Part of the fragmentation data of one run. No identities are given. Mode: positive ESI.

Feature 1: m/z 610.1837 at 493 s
peak_mz | 355.062 | 239.079 | 284.997 | 299.049 | 356.061 | 167.034 | 357.058 | 221.067 | 418.991 | 400.977 | 281.040 | 301.050 | 303.010 | 344.969 | 285.999 | 266.987 | 149.021 | 300.054
intensity | 10000 | 3960 | 3708 | 3611 | 3186 | 2554 | 1782 | 1404 | 1378 | 1147 | 1058 | 1042 | 1016 | 1013 | 957 | 939 | 909 | 851

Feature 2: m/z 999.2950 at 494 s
peak_mz | 355.062 | 371.092 | 429.083 | 299.049 | 359.021 | 356.061 | 357.060 | 372.093 | 284.998 | 445.113 | 360.020 | 373.087 | 223.046 | 300.051 | 431.077 | 361.019 | 167.034 | 430.084
intensity | 10000 | 4595 | 3975 | 3735 | 3289 | 2646 | 2034 | 1865 | 1561 | 1561 | 1528 | 1521 | 1326 | 1091 | 1089 | 1068 | 1017 | 915

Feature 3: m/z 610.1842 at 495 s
peak_mz | 355.061 | 239.079 | 299.050 | 284.997 | 356.061 | 167.033 | 221.067 | 418.990 | 357.059 | 149.022 | 240.080 | 300.049 | 415.030 | 373.072 | 285.998 | 344.970 | 266.986 | 286.994
intensity | 10000 | 5859 | 4209 | 3833 | 3574 | 2225 | 2180 | 2133 | 1842 | 1665 | 1423 | 1345 | 1161 | 1058 | 888 | 867 | 855 | 820

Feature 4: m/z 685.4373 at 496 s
peak_mz | 685.437 | 553.336
intensity | 10000 | 59

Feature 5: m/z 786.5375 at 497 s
peak_mz | 124.060 | 607.392 | 551.327 | 663.454 | 495.264 | 608.394 | 664.459 | 552.330 | 496.267 | 125.062 | 122.069 | 105.041 | 439.199
intensity | 10000 | 4341 | 4238 | 3408 | 3042 | 1921 | 1783 | 1733 | 1196 | 752 | 562 | 539 | 454

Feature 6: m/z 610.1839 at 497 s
peak_mz | 355.061 | 239.080 | 299.050 | 284.998 | 356.062 | 167.033 | 221.066 | 240.080 | 357.059 | 300.050 | 149.022 | 418.990 | 400.975 | 266.983 | 415.030 | 285.997 | 73.012 | 301.046
intensity | 10000 | 4956 | 4783 | 4734 | 3030 | 2288 | 2057 | 1658 | 1576 | 1493 | 1404 | 1288 | 1232 | 1190 | 1075 | 1058 | 1007 | 964

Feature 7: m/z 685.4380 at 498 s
peak_mz | 685.438
intensity | 10000

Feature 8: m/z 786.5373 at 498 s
peak_mz | 124.060 | 551.327 | 607.391 | 495.264 | 663.452 | 608.394 | 664.458 | 552.331 | 496.265 | 125.063 | 439.198
intensity | 10000 | 4548 | 4172 | 3438 | 3040 | 1855 | 1823 | 1547 | 1033 | 736 | 582

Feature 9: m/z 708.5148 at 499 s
peak_mz | 551.327 | 495.263 | 607.390 | 663.455 | 552.331 | 608.394 | 496.265 | 664.457 | 439.198 | 553.333 | 609.400 | 440.203 | 665.463 | 497.269 | 687.475
intensity | 10000 | 9224 | 8950 | 6426 | 4438 | 3445 | 3169 | 2781 | 1733 | 920 | 830 | 605 | 574 | 486 | 409

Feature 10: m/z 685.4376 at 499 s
peak_mz | 685.437
intensity | 10000

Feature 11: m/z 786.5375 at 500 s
peak_mz | 124.060 | 551.327 | 607.391 | 495.263 | 663.454 | 608.394 | 552.331 | 664.457 | 496.268 | 125.063 | 439.199 | 609.398 | 122.069
intensity | 10000 | 4373 | 4062 | 3301 | 3025 | 1836 | 1688 | 1415 | 1161 | 720 | 521 | 469 | 441

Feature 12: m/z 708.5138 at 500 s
peak_mz | 607.390 | 551.328 | 495.262 | 663.455 | 552.333 | 608.391 | 496.266 | 664.457 | 439.199 | 553.334 | 609.399 | 497.270 | 665.460
intensity | 10000 | 9219 | 9053 | 6650 | 4080 | 3826 | 2974 | 2368 | 2295 | 849 | 774 | 712 | 685

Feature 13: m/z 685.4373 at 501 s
peak_mz | 685.437
intensity | 10000

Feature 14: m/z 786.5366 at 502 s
peak_mz | 124.060 | 607.391 | 551.326 | 495.262 | 663.454 | 608.394 | 552.330 | 664.458 | 496.268 | 125.062 | 439.199 | 122.069 | 609.396
intensity | 10000 | 4128 | 4082 | 3240 | 2839 | 1863 | 1703 | 1155 | 976 | 769 | 476 | 447 | 403

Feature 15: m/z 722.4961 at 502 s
peak_mz | 685.437 | 686.440 | 551.327 | 495.263 | 607.391 | 663.453 | 552.330 | 608.394 | 496.266
intensity | 10000 | 2839 | 1729 | 1703 | 1354 | 728 | 682 | 587 | 560

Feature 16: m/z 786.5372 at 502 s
peak_mz | 124.060 | 551.327 | 495.263 | 607.389 | 663.455 | 608.394 | 552.330 | 664.457 | 496.265 | 125.062 | 439.198 | 122.069
intensity | 10000 | 3989 | 3699 | 3467 | 2325 | 1665 | 1588 | 1350 | 1041 | 876 | 575 | 414

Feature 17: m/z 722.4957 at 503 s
peak_mz | 685.437 | 686.441 | 551.327 | 495.262 | 607.390 | 663.454 | 552.331 | 608.394 | 496.267
intensity | 10000 | 2927 | 1935 | 1763 | 1636 | 887 | 717 | 616 | 574

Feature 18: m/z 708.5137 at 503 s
peak_mz | 551.327 | 607.391 | 495.264 | 663.455 | 608.395 | 552.331 | 664.456 | 496.267 | 439.197 | 609.395 | 665.460 | 553.329 | 440.205 | 497.274
intensity | 10000 | 8862 | 8501 | 5986 | 4775 | 3733 | 3252 | 2959 | 2075 | 1066 | 1055 | 633 | 564 | 463

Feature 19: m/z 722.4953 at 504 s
peak_mz | 685.437 | 686.440 | 495.262 | 551.326 | 607.390 | 663.455 | 608.394 | 552.330 | 496.266 | 664.458 | 439.198
intensity | 10000 | 3020 | 2264 | 2188 | 1768 | 1058 | 778 | 754 | 685 | 499 | 481

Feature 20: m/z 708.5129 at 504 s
peak_mz | 551.326 | 607.392 | 495.262 | 663.455 | 552.329 | 608.394 | 496.265 | 664.458 | 439.197 | 609.399 | 497.265 | 553.332 | 440.206 | 665.458 | 383.133
intensity | 10000 | 9663 | 9424 | 6108 | 4546 | 3643 | 3452 | 2966 | 1527 | 731 | 704 | 634 | 630 | 626 | 469

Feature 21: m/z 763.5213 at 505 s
peak_mz | 102.098 | 101.041 | 551.326 | 607.390 | 100.082 | 495.264 | 663.457 | 552.330 | 608.399 | 664.456 | 496.265 | 102.044 | 103.103 | 439.199
intensity | 10000 | 7437 | 2893 | 2585 | 2386 | 2122 | 1880 | 1467 | 1355 | 1026 | 967 | 516 | 445 | 403

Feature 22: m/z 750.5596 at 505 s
peak_mz | 88.080 | 495.261 | 551.328 | 607.390 | 552.327 | 496.267 | 663.455 | 608.396 | 685.440 | 664.453 | 87.023 | 88.044 | 89.084 | 83.027 | 686.441 | 439.199 | 90.059 | 86.064
intensity | 10000 | 4341 | 3274 | 2966 | 2671 | 2480 | 2085 | 1925 | 1893 | 1504 | 1077 | 891 | 864 | 859 | 843 | 826 | 811 | 795

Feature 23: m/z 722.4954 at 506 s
peak_mz | 685.437 | 686.440 | 495.263 | 551.326 | 607.391 | 663.454 | 552.329 | 608.393 | 496.266 | 439.198 | 664.457
intensity | 10000 | 2910 | 2485 | 2386 | 1975 | 1097 | 921 | 861 | 814 | 561 | 533

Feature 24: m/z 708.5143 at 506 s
peak_mz | 551.327 | 495.263 | 607.391 | 663.453 | 608.393 | 552.331 | 496.265 | 664.460 | 439.200 | 497.268 | 553.340 | 665.458 | 647.426 | 609.393 | 440.203
intensity | 10000 | 9009 | 8477 | 4822 | 4019 | 3940 | 2786 | 2676 | 2041 | 767 | 673 | 671 | 589 | 534 | 431

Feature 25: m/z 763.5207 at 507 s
peak_mz | 102.097 | 101.041 | 551.328 | 495.265 | 607.389 | 100.082 | 663.451 | 552.332 | 608.393 | 103.100 | 664.454 | 496.262 | 664.316
intensity | 10000 | 8335 | 3052 | 2534 | 2125 | 1625 | 1600 | 1042 | 997 | 823 | 605 | 543 | 442

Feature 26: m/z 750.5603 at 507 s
peak_mz | 88.080 | 551.326 | 607.388 | 608.395 | 685.438 | 552.332 | 495.258 | 88.043 | 663.452 | 664.453 | 496.262 | 609.397 | 83.028 | 686.436 | 665.458 | 647.424 | 87.022 | 687.446
intensity | 10000 | 3989 | 3528 | 3489 | 3401 | 2971 | 2827 | 2391 | 2203 | 2117 | 2010 | 1311 | 1143 | 1024 | 699 | 693 | 649 | 643

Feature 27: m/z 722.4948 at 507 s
peak_mz | 685.437 | 686.441 | 551.326 | 495.263 | 607.391 | 663.455 | 552.330 | 496.266 | 608.394 | 439.198 | 664.458
intensity | 10000 | 2839 | 2004 | 1931 | 1545 | 913 | 770 | 714 | 610 | 412 | 406

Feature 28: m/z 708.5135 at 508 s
peak_mz | 551.327 | 495.264 | 607.392 | 663.455 | 608.396 | 552.330 | 496.267 | 664.461 | 439.199 | 553.334 | 609.401 | 497.266 | 665.453 | 440.202
intensity | 10000 | 8330 | 8042 | 5854 | 3796 | 3674 | 2615 | 2419 | 1711 | 682 | 662 | 555 | 440 | 404

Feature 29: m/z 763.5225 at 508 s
peak_mz | 101.041 | 102.098 | 551.329 | 100.081 | 607.391 | 495.260 | 663.452 | 496.263 | 608.392 | 103.101 | 98.066 | 664.462 | 552.334 | 439.194
intensity | 10000 | 8940 | 3401 | 2345 | 2289 | 2087 | 1522 | 1038 | 933 | 814 | 696 | 598 | 571 | 490

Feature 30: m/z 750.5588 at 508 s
peak_mz | 88.080 | 551.326 | 607.391 | 495.262 | 685.438 | 552.329 | 608.387 | 496.272 | 663.454 | 88.044 | 87.022 | 664.452 | 89.083 | 609.393 | 665.458 | 686.439 | 86.065 | 687.438
intensity | 10000 | 4487 | 3279 | 3052 | 2910 | 2622 | 2345 | 1932 | 1827 | 1748 | 1704 | 1415 | 1287 | 1206 | 960 | 948 | 929 | 677

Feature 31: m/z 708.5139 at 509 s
peak_mz | 551.326 | 495.262 | 607.391 | 663.456 | 552.330 | 608.395 | 496.270 | 664.457 | 439.201 | 553.333 | 497.268 | 609.397 | 440.198
intensity | 10000 | 9751 | 7480 | 4763 | 3777 | 3264 | 3076 | 2776 | 2052 | 986 | 715 | 688 | 433

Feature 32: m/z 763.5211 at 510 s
peak_mz | 102.098 | 101.041 | 551.325 | 100.081 | 607.391 | 495.265 | 663.455 | 608.390 | 664.461 | 496.274 | 552.330 | 102.044 | 609.404
intensity | 10000 | 9956 | 2800 | 2590 | 2335 | 2318 | 1393 | 1232 | 812 | 793 | 784 | 693 | 432

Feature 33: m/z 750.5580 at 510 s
peak_mz | 88.080 | 495.261 | 607.390 | 551.324 | 685.439 | 552.328 | 608.393 | 664.452 | 663.455 | 88.043 | 496.264 | 686.439 | 687.441 | 86.064 | 609.392 | 691.418 | 665.462 | 439.195
intensity | 10000 | 4539 | 3606 | 3521 | 2769 | 2722 | 2527 | 1998 | 1798 | 1694 | 1143 | 1103 | 793 | 724 | 643 | 523 | 517 | 454

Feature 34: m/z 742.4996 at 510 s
peak_mz | 685.437 | 686.441 | 495.262 | 607.390 | 80.016 | 551.325 | 663.455 | 83.027 | 608.389 | 552.328 | 687.444 | 496.262 | 80.915
intensity | 10000 | 4292 | 2778 | 2754 | 2712 | 2324 | 1888 | 1774 | 978 | 816 | 724 | 471 | 406

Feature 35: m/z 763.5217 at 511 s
peak_mz | 101.041 | 102.097 | 100.082 | 551.324 | 495.260 | 607.390 | 663.453 | 552.333 | 608.392 | 102.063 | 496.268 | 103.101 | 101.083 | 102.043 | 98.040 | 439.201
intensity | 10000 | 8394 | 2729 | 2651 | 2566 | 2180 | 1589 | 1295 | 970 | 755 | 714 | 654 | 521 | 474 | 423 | 401

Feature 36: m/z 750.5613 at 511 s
peak_mz | 88.080 | 551.325 | 607.393 | 495.259 | 685.435 | 88.043 | 496.265 | 552.328 | 608.391 | 663.460 | 665.462 | 664.455 | 83.028 | 686.436 | 84.047 | 90.059 | 87.022 | 86.064
intensity | 10000 | 3552 | 3469 | 2937 | 2289 | 2157 | 2026 | 1913 | 1770 | 1675 | 1394 | 1257 | 977 | 876 | 793 | 692 | 668 | 560

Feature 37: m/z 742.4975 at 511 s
peak_mz | 685.437 | 686.440 | 551.325 | 495.265 | 80.016 | 83.027 | 607.395 | 663.449 | 608.392 | 687.442 | 552.324 | 664.455 | 496.264
intensity | 10000 | 4199 | 3381 | 2925 | 2710 | 2524 | 2255 | 1237 | 912 | 889 | 795 | 624 | 583

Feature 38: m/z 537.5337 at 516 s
peak_mz | 282.267 | 283.269 | 299.294 | 281.282 | 300.297
intensity | 10000 | 2135 | 1621 | 1521 | 404

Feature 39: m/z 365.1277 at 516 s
peak_mz | 365.128 | 90.946 | 309.156 | 307.137
intensity | 10000 | 5752 | 3320 | 2749

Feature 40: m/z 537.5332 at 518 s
peak_mz | 282.267 | 283.270 | 299.293 | 281.283
intensity | 10000 | 1920 | 1711 | 1455

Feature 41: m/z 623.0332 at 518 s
peak_mz | 540.004 | 623.031 | 477.985 | 558.015 | 455.981 | 393.961 | 475.990 | 413.970 | 331.943 | 415.967 | 541.007 | 351.951 | 289.933 | 457.980 | 478.979 | 269.926 | 353.952 | 373.959
intensity | 10000 | 9843 | 4316 | 3591 | 2245 | 2140 | 1933 | 1755 | 1689 | 1253 | 1149 | 1057 | 622 | 605 | 575 | 559 | 513 | 504

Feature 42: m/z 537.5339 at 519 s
peak_mz | 282.267 | 283.270 | 299.293 | 281.282
intensity | 10000 | 1945 | 1683 | 1470

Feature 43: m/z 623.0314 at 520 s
peak_mz | 623.031 | 540.004 | 477.985 | 558.017 | 393.965 | 475.988 | 455.984 | 415.966 | 413.971 | 331.943 | 541.005 | 353.944 | 351.952 | 373.958 | 329.948 | 289.931 | 245.919 | 395.961
intensity | 10000 | 9241 | 3760 | 2827 | 2370 | 2245 | 1711 | 1363 | 1288 | 1139 | 1005 | 778 | 718 | 559 | 524 | 515 | 476 | 473

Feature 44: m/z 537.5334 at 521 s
peak_mz | 282.266 | 283.270 | 299.294 | 281.282
intensity | 10000 | 2043 | 1749 | 1733

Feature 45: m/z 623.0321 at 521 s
peak_mz | 623.031 | 540.004 | 477.985 | 558.015 | 475.988 | 413.970 | 393.964 | 455.984 | 541.005 | 415.967 | 331.943 | 351.949 | 457.977 | 204.956 | 559.021 | 371.957 | 269.924 | 333.940
intensity | 10000 | 8291 | 3055 | 3053 | 2213 | 1495 | 1476 | 1421 | 1303 | 1010 | 966 | 778 | 584 | 471 | 460 | 455 | 443 | 429

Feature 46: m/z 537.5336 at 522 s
peak_mz | 282.266 | 283.270 | 299.294 | 281.282
intensity | 10000 | 2015 | 1682 | 1519

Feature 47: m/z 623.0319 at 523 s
peak_mz | 540.005 | 623.032 | 477.987 | 558.014 | 393.963 | 475.991 | 455.980 | 415.967 | 413.971 | 541.006 | 331.945 | 457.977 | 351.952 | 289.932 | 329.946 | 287.936 | 373.955 | 269.924
intensity | 10000 | 9948 | 3715 | 3054 | 2320 | 1940 | 1862 | 1363 | 1268 | 1148 | 1024 | 932 | 910 | 636 | 549 | 491 | 481 | 479

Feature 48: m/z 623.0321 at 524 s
peak_mz | 623.033 | 540.004 | 558.015 | 477.984 | 393.962 | 455.980 | 475.986 | 413.972 | 415.967 | 351.951 | 457.977 | 541.005 | 331.945 | 349.951 | 291.923 | 289.928 | 391.966 | 395.955
intensity | 10000 | 8831 | 3715 | 3580 | 2517 | 2332 | 2139 | 1642 | 1528 | 777 | 722 | 675 | 653 | 553 | 482 | 458 | 458 | 444

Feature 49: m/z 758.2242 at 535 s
peak_mz | 299.049 | 359.020 | 239.079 | 415.028 | 167.032 | 355.061 | 300.048 | 429.082 | 225.025 | 281.037 | 503.106 | 360.019 | 221.067 | 361.016 | 301.050 | 356.059 | 341.009 | 504.105
intensity | 10000 | 5186 | 3367 | 3069 | 2983 | 2903 | 2644 | 2175 | 2084 | 2003 | 1884 | 1722 | 1552 | 1465 | 1454 | 1202 | 1082 | 996

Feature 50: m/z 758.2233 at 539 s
peak_mz | 299.050 | 359.018 | 355.061 | 239.079 | 300.051 | 167.033 | 415.031 | 225.026 | 429.085 | 341.009 | 281.039 | 503.103 | 344.967 | 356.061 | 149.020 | 221.067 | 301.047 | 361.020
intensity | 10000 | 6318 | 4832 | 4617 | 3875 | 3499 | 3101 | 2561 | 2386 | 2373 | 2295 | 2035 | 1847 | 1742 | 1652 | 1587 | 1495 | 1378

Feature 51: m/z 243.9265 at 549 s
peak_mz | 124.060 | 148.062 | 165.091 | 107.032
intensity | 10000 | 1938 | 1099 | 656

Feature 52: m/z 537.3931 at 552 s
peak_mz | 537.392 | 282.266 | 281.282 | 90.944 | 184.867 | 216.907 | 158.940 | 284.279 | 283.272 | 256.248 | 145.001 | 218.903 | 311.286 | 200.933 | 534.851 | 535.324
intensity | 10000 | 2428 | 1152 | 623 | 548 | 505 | 501 | 435 | 430 | 406 | 345 | 340 | 335 | 321 | 316 | 316

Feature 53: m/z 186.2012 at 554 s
peak_mz | 186.201 | 74.061 | 142.134 | 143.137
intensity | 10000 | 1869 | 1086 | 482

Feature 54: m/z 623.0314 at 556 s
peak_mz | 623.032 | 540.004 | 477.984 | 558.015 | 393.963 | 455.983 | 413.972 | 475.990 | 331.944 | 415.967 | 351.949 | 541.007 | 226.934 | 289.931 | 559.017 | 457.977 | 395.960 | 373.954
intensity | 10000 | 9048 | 3208 | 2744 | 2094 | 1832 | 1604 | 1486 | 1349 | 1226 | 874 | 828 | 711 | 657 | 566 | 540 | 515 | 433

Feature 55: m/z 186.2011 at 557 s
peak_mz | 186.201 | 74.063 | 142.134 | 116.944 | 72.047
intensity | 10000 | 1178 | 456 | 420 | 353

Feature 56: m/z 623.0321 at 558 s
peak_mz | 540.005 | 623.032 | 477.986 | 558.015 | 393.964 | 475.988 | 455.983 | 415.967 | 413.970 | 331.943 | 541.004 | 351.951 | 289.930 | 457.979 | 478.983 | 309.941 | 333.940 | 125.964
intensity | 10000 | 9588 | 3858 | 3481 | 2455 | 2363 | 2124 | 1683 | 1667 | 1492 | 1082 | 1043 | 998 | 719 | 564 | 551 | 540 | 513

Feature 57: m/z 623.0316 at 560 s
peak_mz | 540.003 | 623.032 | 477.985 | 558.015 | 475.988 | 393.963 | 455.982 | 415.966 | 331.943 | 413.971 | 541.007 | 351.952 | 289.931 | 457.979 | 395.960 | 125.965 | 290.916 | 353.948
intensity | 10000 | 9982 | 3680 | 3323 | 2550 | 2250 | 2181 | 1435 | 1425 | 1362 | 1097 | 977 | 849 | 665 | 553 | 540 | 533 | 468

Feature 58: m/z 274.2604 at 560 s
peak_mz | 274.261 | 256.248 | 88.043 | 102.061 | 100.044 | 212.218 | 106.058 | 230.229
intensity | 10000 | 1665 | 1049 | 590 | 532 | 516 | 443 | 443

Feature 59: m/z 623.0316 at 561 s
peak_mz | 540.004 | 623.032 | 477.985 | 558.015 | 393.964 | 475.989 | 455.982 | 413.970 | 331.942 | 415.967 | 541.006 | 351.951 | 457.979 | 289.931 | 329.948 | 333.941 | 291.927 | 559.016
intensity | 10000 | 9837 | 3766 | 3233 | 2582 | 2466 | 2180 | 1553 | 1456 | 1369 | 1198 | 1073 | 735 | 719 | 576 | 554 | 516 | 493

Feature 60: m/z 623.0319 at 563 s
peak_mz | 623.031 | 540.004 | 477.985 | 558.015 | 393.964 | 475.989 | 455.982 | 413.970 | 415.966 | 331.944 | 541.005 | 351.951 | 457.977 | 289.931 | 395.958 | 353.945 | 373.956 | 290.916
intensity | 10000 | 9916 | 3797 | 3147 | 2262 | 2222 | 2036 | 1606 | 1306 | 1272 | 1210 | 979 | 674 | 621 | 514 | 505 | 473 | 447

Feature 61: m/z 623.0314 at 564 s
peak_mz | 623.031 | 540.004 | 477.985 | 558.015 | 475.990 | 393.964 | 455.984 | 413.970 | 415.966 | 331.944 | 541.006 | 351.952 | 457.980 | 289.931 | 290.914 | 353.945 | 329.950 | 287.936
intensity | 10000 | 9696 | 3599 | 3160 | 2228 | 2120 | 1954 | 1591 | 1451 | 1305 | 1113 | 889 | 729 | 723 | 495 | 484 | 475 | 447

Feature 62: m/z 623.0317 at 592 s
peak_mz | 623.031 | 540.004 | 477.986 | 558.015 | 475.990 | 393.963 | 455.982 | 413.971 | 415.966 | 331.944 | 541.007 | 351.951 | 289.931 | 457.981 | 269.923 | 373.957 | 291.927 | 478.984
intensity | 10000 | 9757 | 4042 | 3360 | 2339 | 2155 | 2032 | 1480 | 1437 | 1200 | 1108 | 823 | 725 | 644 | 492 | 483 | 443 | 441

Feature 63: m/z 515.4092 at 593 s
peak_mz | 142.992 | 114.993 | 88.973 | 143.995 | 487.481 | 161.002 | 228.957 | 164.963 | 302.931
intensity | 10000 | 2428 | 1990 | 1173 | 936 | 802 | 728 | 601 | 490

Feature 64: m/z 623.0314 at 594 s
peak_mz | 623.031 | 540.004 | 477.986 | 558.015 | 393.963 | 475.990 | 455.983 | 413.971 | 415.966 | 331.944 | 541.007 | 351.951 | 457.978 | 289.931 | 269.922 | 290.915 | 373.956 | 353.946
intensity | 10000 | 9849 | 3785 | 3104 | 2385 | 2219 | 1972 | 1520 | 1428 | 1288 | 1023 | 872 | 669 | 648 | 554 | 505 | 468 | 467

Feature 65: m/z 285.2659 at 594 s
peak_mz | 130.975 | 148.988 | 167.000 | 191.004 | 164.960 | 209.015 | 171.057 | 98.944 | 112.963 | 197.112 | 213.106 | 149.992 | 134.970 | 118.974 | 145.077 | 152.983 | 154.052 | 169.078
intensity | 10000 | 8638 | 5986 | 4517 | 2568 | 2532 | 1923 | 1761 | 1570 | 1023 | 931 | 869 | 769 | 707 | 707 | 662 | 630 | 585

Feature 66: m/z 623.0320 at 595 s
peak_mz | 623.031 | 540.004 | 477.985 | 558.015 | 475.989 | 393.964 | 455.982 | 413.971 | 415.966 | 331.944 | 541.006 | 351.951 | 289.931 | 457.978 | 395.959 | 353.947 | 290.915 | 373.956
intensity | 10000 | 9347 | 3679 | 2988 | 2273 | 2146 | 1984 | 1533 | 1407 | 1158 | 986 | 945 | 690 | 541 | 480 | 463 | 450 | 444

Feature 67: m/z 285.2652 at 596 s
peak_mz | 130.975 | 148.988 | 166.999 | 164.961 | 191.002 | 209.015 | 98.948 | 171.060 | 197.114 | 213.111 | 95.055 | 116.958 | 93.038 | 185.011 | 168.004 | 192.006 | 147.057 | 166.961
intensity | 10000 | 7944 | 4763 | 2983 | 2737 | 2169 | 1339 | 1261 | 1148 | 1013 | 914 | 723 | 695 | 695 | 666 | 638 | 624 | 595

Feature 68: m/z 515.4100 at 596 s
peak_mz | 142.991 | 88.973 | 114.994 | 143.995 | 130.975 | 513.377
intensity | 10000 | 4546 | 2183 | 1127 | 1072 | 662

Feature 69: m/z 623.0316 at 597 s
peak_mz | 623.032 | 540.004 | 477.985 | 558.015 | 475.990 | 393.964 | 455.982 | 413.971 | 415.966 | 331.944 | 541.008 | 351.951 | 289.932 | 457.979 | 353.948 | 333.940 | 395.960 | 290.915
intensity | 10000 | 9827 | 3887 | 3310 | 2433 | 2420 | 2297 | 1556 | 1326 | 1285 | 1120 | 1054 | 684 | 627 | 505 | 501 | 476 | 462

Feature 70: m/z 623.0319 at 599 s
peak_mz | 623.031 | 540.004 | 477.986 | 558.015 | 393.963 | 475.990 | 455.983 | 415.967 | 413.970 | 331.943 | 541.005 | 351.951 | 289.931 | 457.979 | 287.936 | 329.948 | 353.946 | 269.923
intensity | 10000 | 9822 | 3922 | 3364 | 2562 | 2417 | 1957 | 1518 | 1414 | 1338 | 1046 | 1021 | 835 | 744 | 515 | 467 | 458 | 424

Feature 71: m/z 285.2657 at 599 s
peak_mz | 130.975 | 148.988 | 167.000 | 191.002 | 209.015 | 205.019 | 164.961 | 197.108 | 98.944 | 112.963 | 147.056 | 116.958 | 118.972 | 171.058 | 171.042 | 140.040 | 146.950 | 169.080
intensity | 10000 | 8726 | 8457 | 2659 | 2045 | 1821 | 1798 | 1506 | 1299 | 1168 | 1145 | 1138 | 1122 | 876 | 845 | 761 | 699 | 661

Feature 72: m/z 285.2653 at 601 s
peak_mz | 130.975 | 148.987 | 167.001 | 191.004 | 209.016 | 164.961 | 116.957 | 112.961 | 98.946 | 171.057 | 197.113 | 134.972 | 100.961 | 155.062 | 83.053 | 147.057 | 185.015 | 213.111
intensity | 10000 | 5850 | 4038 | 3184 | 2930 | 1523 | 1372 | 1261 | 1213 | 1047 | 965 | 889 | 875 | 689 | 668 | 641 | 627 | 606

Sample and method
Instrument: impact HD
This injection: run type: pooled QC
Study: Human Skin Microbiome Isolates
